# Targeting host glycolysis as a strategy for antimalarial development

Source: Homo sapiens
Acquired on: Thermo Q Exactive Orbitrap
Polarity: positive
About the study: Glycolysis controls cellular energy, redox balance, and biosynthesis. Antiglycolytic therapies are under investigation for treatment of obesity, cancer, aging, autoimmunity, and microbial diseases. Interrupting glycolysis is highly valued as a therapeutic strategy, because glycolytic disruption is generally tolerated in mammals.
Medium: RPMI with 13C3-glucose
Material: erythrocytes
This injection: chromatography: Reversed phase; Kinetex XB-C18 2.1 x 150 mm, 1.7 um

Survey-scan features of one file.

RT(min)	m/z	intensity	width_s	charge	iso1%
1.09	830.656	2.0e5	3	-	-
1.09	748.693	1.9e5	4	-	-
1.09	884.668	1.8e5	4	-	-
1.09	169.095	1.8e5	7	-	-
1.09	176.936	1.8e5	5	-	-
1.09	680.705	1.7e5	4	-	-
1.09	294.939	1.6e5	5	-	-
1.09	371.032	1.5e5	4	-	-
1.09	836.746	1.4e5	4	-	-
1.09	610.719	1.4e5	3	-	-
1.09	886.760	1.4e5	3	-	-
1.09	498.806	1.3e5	3	-	-
1.09	774.701	1.3e5	4	-	-
1.09	762.668	1.2e5	3	-	-
1.09	514.781	1.2e5	3	-	-
1.09	430.818	1.1e5	3	-	-
1.09	600.835	9.9e4	3	-	-
1.10	528.756	3.2e5	3	-	-
1.10	216.015	3.2e5	5	-	-
1.10	278.869	3.1e5	5	-	-
1.10	868.694	2.5e5	4	-	-
1.10	458.770	2.4e5	3	-	-
1.10	178.059	2.2e5	7	-	-
1.10	231.989	2.2e5	3	-	-
1.10	374.809	2.1e5	4	-	-
1.10	387.006	2.0e5	4	-	-
1.10	171.053	1.6e5	7	-	-
1.10	200.041	1.5e5	7	-	-
1.10	360.958	1.3e5	3	-	-
1.10	832.653	1.2e5	3	-	-
1.10	309.204	1.1e5	9	-	-
1.10	174.061	1.1e5	9	-	-
1.11	220.106	2.7e5	3	-	-
1.11	240.165	2.2e5	9	-	-
1.11	246.182	1.6e5	6	-	-
1.11	325.178	1.6e5	7	-	-
1.11	369.250	1.6e5	8	-	-
1.11	185.042	1.2e5	6	-	-
1.11	199.048	1.1e5	5	-	-
1.12	265.112	3.9e5	10	-	-
1.12	99.092	2.7e5	4	-	-
1.12	237.146	2.5e5	12	-	-
1.12	249.052	2.5e5	8	-	-
1.12	253.120	2.5e5	9	-	-
1.13	110.072	3.6e5	12	-	-
1.13	65.271	3.4e5	4	-	-
1.13	152.022	2.9e5	3	-	-
1.13	158.093	2.5e5	5	-	-
1.13	130.098	2.4e5	4	-	-
1.13	176.116	2.3e5	10	-	-
1.14	242.099	3.7e5	3	-	-
1.14	119.299	3.5e5	4	-	-
1.14	191.040	3.2e5	3	-	-
1.15	171.017	3.7e5	3	-	-
1.15	152.032	3.5e5	3	-	-
1.15	130.967	3.4e5	5	-	-
1.15	176.972	3.2e5	3	-	-
1.15	195.080	2.6e5	3	-	-
1.15	171.077	2.5e5	3	-	-
1.15	131.047	2.1e5	3	-	-
1.16	141.959	3.4e5	4	-	-
1.16	309.130	3.4e5	3	-	-
1.16	70.014	3.1e5	4	-	-
1.16	454.162	3.0e5	3	-	-
1.16	97.040	2.8e5	3	-	-
1.16	89.060	2.4e5	3	-	-
1.16	200.085	2.3e5	4	-	-
1.16	143.118	1.7e5	3	-	-
1.16	74.025	1.7e5	3	-	-
1.17	87.093	3.7e5	6	-	-
1.17	364.121	3.5e5	3	-	-
1.17	141.066	3.3e5	4	-	-
1.17	98.513	2.5e5	4	-	-
1.17	111.081	2.2e5	4	-	-
1.17	195.175	2.1e5	3	-	-
1.17	615.227	1.9e5	4	-	-
1.19	200.044	3.3e5	3	-	-
1.19	151.112	3.0e5	3	-	-
1.19	239.553	2.7e5	3	-	-
1.20	73.066	3.3e5	3	-	-
1.20	124.040	3.0e5	4	-	-
1.20	238.048	2.9e5	3	-	-
1.20	143.107	2.9e5	3	-	-
1.20	377.129	2.7e5	3	-	-
1.20	153.128	2.7e5	3	-	-
1.20	173.092	2.4e5	3	-	-
1.21	168.066	3.5e5	4	-	-
1.21	161.092	2.9e5	4	-	-
1.23	437.267	2.3e5	4	-	-
1.29	417.055	2.5e5	2	-	-
1.30	65.002	2.1e5	19	-	-
1.30	388.015	1.9e5	3	-	-
1.30	192.962	1.4e5	2	-	-
1.31	245.934	2.4e5	9	-	-
1.32	506.370	2.5e5	4	-	-
1.33	166.967	2.3e5	4	-	-
1.33	285.983	2.3e5	9	-	-
1.34	217.105	2.3e5	8	-	-
1.34	344.041	1.8e5	10	-	-
1.34	252.924	1.6e5	5	-	-
1.35	176.970	1.7e5	7	-	-
1.36	146.509	3.6e5	9	-	-
1.36	182.977	2.4e5	8	-	-
1.36	261.979	2.1e5	6	-	-
1.36	233.079	2.0e5	5	-	-
1.37	74.097	3.9e5	4	-	-
1.37	159.499	2.3e5	4	-	-
1.37	224.526	2.1e5	3	-	-
1.37	191.066	2.0e5	9	-	-
1.37	186.991	1.9e5	10	-	-
1.37	181.970	1.8e5	10	-	-
1.38	152.947	3.6e5	5	-	-
1.38	129.490	3.3e5	7	-	-
1.38	232.961	1.8e5	10	-	-
1.39	212.955	3.6e5	4	-	-
1.39	152.492	3.3e5	7	-	-
1.39	300.947	3.3e5	6	-	-
1.39	133.097	1.9e5	7	-	-
1.39	149.990	1.4e5	7	-	-
1.40	212.934	3.6e5	12	-	-
1.40	327.883	2.4e5	12	-	-
1.40	262.103	2.2e5	7	-	-
1.41	182.945	3.2e5	10	-	-
1.42	212.059	3.7e5	4	-	-
1.42	259.958	2.1e5	6	-	-
1.42	398.008	2.0e5	4	-	-
1.42	211.962	1.8e5	6	-	-
1.42	131.975	1.7e5	6	-	-
1.42	154.947	1.6e5	10	-	-
1.42	238.969	1.1e5	5	-	-
1.44	204.000	3.7e5	3	-	-
1.44	153.991	3.4e5	6	-	-
1.45	172.977	3.5e5	3	-	-
1.45	155.955	1.2e5	7	-	-
1.46	221.949	1.5e5	3	-	-
1.47	227.957	3.5e5	8	-	-
1.48	299.962	3.4e5	11	-	-
1.48	243.973	1.6e5	7	-	-
1.48	274.975	1.1e5	4	-	-
1.49	191.049	1.9e5	3	-	-
1.52	78.990	3.9e5	5	-	-
1.53	237.960	3.5e5	4	-	-
1.53	79.049	3.2e5	7	-	-
1.53	224.128	2.8e5	3	-	-
1.53	292.959	2.6e5	4	-	-
1.53	198.957	2.5e5	8	-	-
1.53	191.954	1.4e5	6	-	-
1.53	275.915	1.3e5	8	-	-
1.54	166.501	1.4e5	6	-	-
1.54	144.102	1.3e5	4	-	-
1.54	212.955	1.1e5	7	-	-
1.55	176.976	1.2e5	8	-	-
1.56	205.097	2.4e5	4	-	-
1.56	158.041	1.5e5	6	-	-
1.56	272.191	1.3e5	4	-	-
1.57	221.973	3.5e5	30	-	-
1.57	217.180	3.1e5	3	-	-
1.57	393.286	2.8e5	5	-	-
1.57	340.871	2.7e5	6	-	-
1.57	253.991	2.6e5	5	-	-
1.57	239.162	2.6e5	3	-	-
1.57	233.079	2.6e5	4	-	-
1.57	177.949	1.4e5	13	-	-
1.57	173.079	1.3e5	9	-	-
1.57	210.116	1.3e5	13	-	-
1.58	172.977	3.8e5	9	-	-
1.58	193.954	3.6e5	9	-	-
1.58	152.074	2.4e5	11	-	-
1.58	313.143	9.7e4	4	-	-
1.58	206.063	8.8e4	4	-	-
1.59	213.959	3.6e5	4	-	-
1.59	204.000	3.1e5	13	-	-
1.59	154.967	7.2e4	6	-	-
1.61	301.141	2.5e5	6	-	-
1.62	157.515	2.6e5	4	-	-
1.62	107.999	9.9e4	8	-	-
1.63	221.948	2.2e5	11	-	-
1.63	137.504	1.9e5	8	-	-
1.64	182.942	7.7e4	8	-	-
1.65	191.049	3.3e5	5	-	-
1.65	163.940	2.9e5	3	-	-
1.65	424.052	1.7e5	3	-	-
1.65	163.965	1.5e5	3	-	-
1.65	159.965	8.9e4	6	-	-
1.66	122.060	2.0e5	14	-	-
1.66	147.044	1.9e5	9	-	-
1.66	200.952	7.6e4	6	-	-
1.69	211.962	2.4e5	5	-	-
1.69	229.155	1.2e5	18	-	-
1.69	331.077	7.9e4	11	-	-
1.69	128.933	6.7e4	12	-	-
1.70	98.513	2.3e5	7	-	-
1.70	76.022	2.2e5	7	-	-
1.70	192.160	8.1e4	11	-	-
1.70	183.138	6.9e4	4	-	-
1.70	117.006	6.9e4	8	-	-
1.70	155.143	5.0e4	6	-	-
1.71	247.144	3.8e5	21	-	-
1.71	162.022	3.1e5	7	-	-
1.71	346.047	2.6e5	10	-	-
